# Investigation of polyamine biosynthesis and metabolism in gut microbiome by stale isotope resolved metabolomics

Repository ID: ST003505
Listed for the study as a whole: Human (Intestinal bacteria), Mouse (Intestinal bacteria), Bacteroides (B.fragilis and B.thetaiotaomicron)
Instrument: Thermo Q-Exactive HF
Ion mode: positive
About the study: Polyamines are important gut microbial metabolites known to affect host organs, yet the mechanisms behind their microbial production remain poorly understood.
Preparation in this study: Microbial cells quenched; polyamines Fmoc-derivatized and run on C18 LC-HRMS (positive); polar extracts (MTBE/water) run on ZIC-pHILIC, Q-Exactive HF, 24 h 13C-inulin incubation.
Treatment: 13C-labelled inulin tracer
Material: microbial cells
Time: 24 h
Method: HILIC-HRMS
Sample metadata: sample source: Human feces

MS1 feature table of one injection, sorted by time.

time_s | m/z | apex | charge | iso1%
35 | 136.0214 | 1.0e6 | - | -
35 | 128.0818 | 9.3e5 | - | -
35 | 101.0601 | 6.6e5 | - | -
35 | 146.0922 | 6.1e5 | - | -
35 | 127.0978 | 5.1e5 | - | -
35 | 100.0761 | 4.5e5 | - | -
35 | 145.1222 | 3.6e5 | 1 | 9
35 | 113.1075 | 3.3e5 | - | -
35 | 116.0707 | 3.1e5 | - | -
35 | 130.0974 | 3.1e5 | - | -
35 | 131.0814 | 3.0e5 | - | -
35 | 162.9068 | 2.9e5 | - | -
35 | 85.0765 | 2.8e5 | - | -
35 | 99.0921 | 2.5e5 | - | -
35 | 111.0919 | 2.2e5 | - | -
35 | 142.9384 | 2.1e5 | - | -
35 | 148.0603 | 1.9e5 | - | -
35 | 372.1007 | 1.9e5 | - | -
35 | 137.1324 | 1.6e5 | - | -
35 | 86.0605 | 1.5e5 | - | -
35 | 178.8807 | 1.3e5 | - | -
35 | 73.0655 | 1.9e6 | - | -
35 | 118.1228 | 1.7e6 | - | -
35 | 133.0859 | 1.3e6 | - | -
35 | 102.1245 | 5.1e5 | - | -
35 | 88.1126 | 4.5e5 | - | -
35 | 88.0762 | 4.2e5 | - | -
35 | 90.0918 | 4.0e5 | - | -
35 | 324.2165 | 3.6e5 | 1 | 18
35 | 156.1494 | 3.4e5 | - | -
35 | 163.1817 | 3.0e5 | - | -
35 | 168.0687 | 2.7e5 | - | -
35 | 118.0864 | 2.5e5 | - | -
35 | 103.1250 | 2.3e5 | - | -
35 | 194.0845 | 2.2e5 | 1 | 12
35 | 164.1852 | 2.2e5 | - | -
35 | 132.1019 | 2.0e5 | - | -
35 | 284.1965 | 1.8e5 | - | -
35 | 128.0705 | 1.7e5 | - | -
35 | 60.0564 | 1.4e5 | - | -
35 | 94.9300 | 1.3e5 | - | -
36 | 102.0918 | 3.4e5 | - | -
36 | 102.1236 | 1.5e5 | - | -
36 | 78.9563 | 4.9e5 | - | -
36 | 160.9012 | 3.7e5 | - | -
36 | 102.1231 | 1.4e5 | - | -
37 | 73.0655 | 1.4e6 | - | -
38 | 146.1650 | 2.9e5 | - | -
39 | 136.0215 | 1.4e6 | - | -
39 | 78.9563 | 3.8e5 | - | -
39 | 62.9825 | 3.8e5 | - | -
41 | 136.0214 | 1.7e6 | - | -
41 | 128.9535 | 2.1e6 | - | -
41 | 118.1227 | 1.7e6 | - | -
41 | 144.9273 | 1.3e6 | - | -
41 | 133.0859 | 9.4e5 | - | -
41 | 139.1116 | 7.8e5 | 1 | 10
41 | 88.0762 | 5.4e5 | - | -
41 | 101.0601 | 4.6e5 | - | -
41 | 78.9563 | 4.3e5 | - | -
41 | 146.1650 | 3.3e5 | - | -
41 | 148.1717 | 2.6e5 | - | -
41 | 184.9198 | 2.1e5 | - | -
41 | 187.1262 | 1.4e5 | - | -
42 | 144.0654 | 1.8e5 | - | -
42 | 206.0891 | 1.7e5 | - | -
42 | 333.2994 | 1.3e5 | - | -
43 | 118.1227 | 1.3e6 | - | -
43 | 62.9825 | 5.0e5 | - | -
43 | 137.0248 | 1.4e5 | - | -
43 | 72.0815 | 6.3e5 | - | -
43 | 90.0918 | 2.1e5 | - | -
43 | 64.0166 | 1.9e5 | - | -
44 | 136.0215 | 1.4e6 | - | -
44 | 250.8914 | 1.5e5 | - | -
46 | 118.1228 | 1.3e6 | - | -
47 | 136.0215 | 1.4e6 | - | -
47 | 83.0609 | 1.4e5 | - | -
48 | 118.1227 | 1.4e6 | - | -
48 | 73.0655 | 1.3e6 | - | -
49 | 73.0655 | 1.2e6 | - | -
49 | 136.0214 | 1.4e6 | - | -
50 | 73.0655 | 1.1e6 | - | -
52 | 102.0917 | 3.8e5 | - | -
54 | 101.0601 | 3.5e5 | - | -
56 | 234.9174 | 1.9e5 | - | -
56 | 118.1227 | 1.9e6 | - | -
56 | 136.0214 | 1.6e6 | - | -
56 | 292.2842 | 6.9e5 | - | -
56 | 62.9825 | 4.5e5 | - | -
56 | 168.9458 | 2.6e5 | - | -
56 | 111.0555 | 1.8e5 | - | -
56 | 206.0666 | 1.7e5 | - | -
56 | 279.2719 | 1.5e5 | - | -
56 | 114.0107 | 1.5e5 | - | -
56 | 133.0859 | 1.7e6 | 1 | 8
56 | 88.0762 | 7.5e5 | 1 | 6
56 | 89.1078 | 5.9e5 | - | -
56 | 88.1125 | 5.6e5 | - | -
56 | 79.0218 | 5.1e5 | - | -
56 | 78.9563 | 4.4e5 | - | -
56 | 104.0708 | 4.1e5 | - | -
56 | 103.1250 | 3.4e5 | - | -
56 | 163.1327 | 3.2e5 | - | -
56 | 99.0809 | 2.5e5 | - | -
56 | 90.0918 | 2.3e5 | - | -
56 | 135.1015 | 2.1e5 | - | -
56 | 83.0609 | 2.1e5 | - | -
56 | 87.0445 | 2.0e5 | - | -
56 | 115.0755 | 1.9e5 | - | -
56 | 97.0652 | 1.4e5 | - | -
56 | 119.1068 | 1.3e5 | - | -
57 | 136.0214 | 1.4e6 | - | -
58 | 118.1227 | 1.5e6 | - | -
58 | 136.0214 | 1.7e6 | - | -
58 | 319.2839 | 2.0e5 | - | -
59 | 118.1227 | 1.3e6 | - | -
62 | 74.0971 | 2.1e6 | - | -
64 | 73.0655 | 1.8e6 | - | -
66 | 118.1227 | 1.7e6 | - | -
66 | 101.0601 | 5.5e5 | - | -
66 | 60.0452 | 4.9e5 | - | -
66 | 296.2581 | 2.4e5 | - | -
66 | 73.0655 | 1.2e6 | 1 | 9
67 | 136.0214 | 1.7e6 | - | -
68 | 118.1227 | 1.6e6 | 1 | 8
68 | 336.3103 | 2.5e5 | - | -
68 | 144.0654 | 1.8e5 | - | -
68 | 136.0214 | 1.6e6 | - | -
70 | 136.0215 | 1.2e6 | - | -
71 | 74.0971 | 2.1e6 | - | -
71 | 78.9563 | 1.9e5 | - | -
72 | 74.0971 | 2.1e6 | - | -
72 | 118.1228 | 1.3e6 | - | -
74 | 74.0971 | 1.9e6 | - | -
74 | 102.1244 | 4.3e5 | - | -
74 | 102.1001 | 1.7e5 | - | -
74 | 102.1547 | 1.5e5 | - | -
75 | 118.1227 | 1.6e6 | - | -
75 | 136.0214 | 1.4e6 | - | -
75 | 73.0655 | 1.3e6 | - | -
75 | 102.0918 | 4.6e5 | - | -
75 | 60.0452 | 4.3e5 | - | -
76 | 136.0215 | 1.7e6 | - | -
76 | 118.1228 | 1.6e6 | - | -
77 | 102.0918 | 6.9e5 | 1 | 6
77 | 60.0452 | 5.9e5 | 1 | 2
79 | 73.0655 | 1.7e6 | - | -
79 | 88.1126 | 5.5e5 | - | -
80 | 136.0215 | 2.0e6 | - | -
80 | 118.1228 | 1.9e6 | - | -
80 | 261.2421 | 1.8e6 | - | -
80 | 128.9535 | 1.2e6 | - | -
80 | 139.1116 | 8.6e5 | - | -
80 | 171.1126 | 8.6e5 | 1 | 10
80 | 236.1125 | 6.5e5 | - | -
80 | 308.2791 | 4.9e5 | - | -
80 | 150.0266 | 4.0e5 | 1 | 4
80 | 239.1386 | 3.5e5 | - | -
80 | 116.0166 | 3.3e5 | - | -
80 | 308.2428 | 2.7e5 | - | -
80 | 135.1015 | 2.6e5 | - | -
80 | 322.2947 | 2.4e5 | - | -
80 | 172.1523 | 1.9e5 | - | -
80 | 151.9745 | 1.6e5 | - | -
80 | 305.2683 | 1.6e5 | - | -
80 | 129.0910 | 1.5e5 | - | -
80 | 388.1273 | 1.5e5 | - | -
80 | 178.0353 | 1.4e5 | - | -
80 | 190.1072 | 1.3e5 | - | -
81 | 146.1650 | 3.1e5 | - | -
82 | 115.0948 | 4.4e5 | 1 | 3
82 | 122.0813 | 1.4e5 | - | -
82 | 133.0859 | 1.2e6 | - | -
82 | 88.0762 | 6.7e5 | - | -
82 | 101.0601 | 5.6e5 | - | -
82 | 72.0815 | 5.3e5 | - | -
82 | 112.0872 | 1.6e5 | - | -
85 | 139.1116 | 5.9e5 | - | -
87 | 74.0607 | 1.9e6 | - | -
88 | 101.0601 | 4.6e5 | - | -
89 | 60.0452 | 4.2e5 | - | -
89 | 72.0815 | 3.8e5 | - | -
90 | 136.0214 | 1.5e6 | - | -
90 | 80.0501 | 2.2e6 | - | -
90 | 118.1228 | 1.6e6 | - | -
90 | 133.0858 | 8.4e5 | - | -
90 | 350.3260 | 1.5e5 | - | -
92 | 102.0918 | 4.7e5 | - | -
93 | 118.1228 | 1.4e6 | - | -
93 | 101.0601 | 3.7e5 | - | -
94 | 136.0215 | 1.4e6 | - | -
94 | 133.0859 | 6.8e5 | - | -
96 | 234.0768 | 2.5e5 | - | -
96 | 250.0506 | 1.3e5 | - | -
97 | 88.0762 | 6.1e5 | - | -
97 | 104.0708 | 5.3e5 | - | -
97 | 79.0218 | 3.7e5 | - | -
98 | 367.4301 | 1.3e5 | - | -
99 | 359.4824 | 3.6e5 | - | -
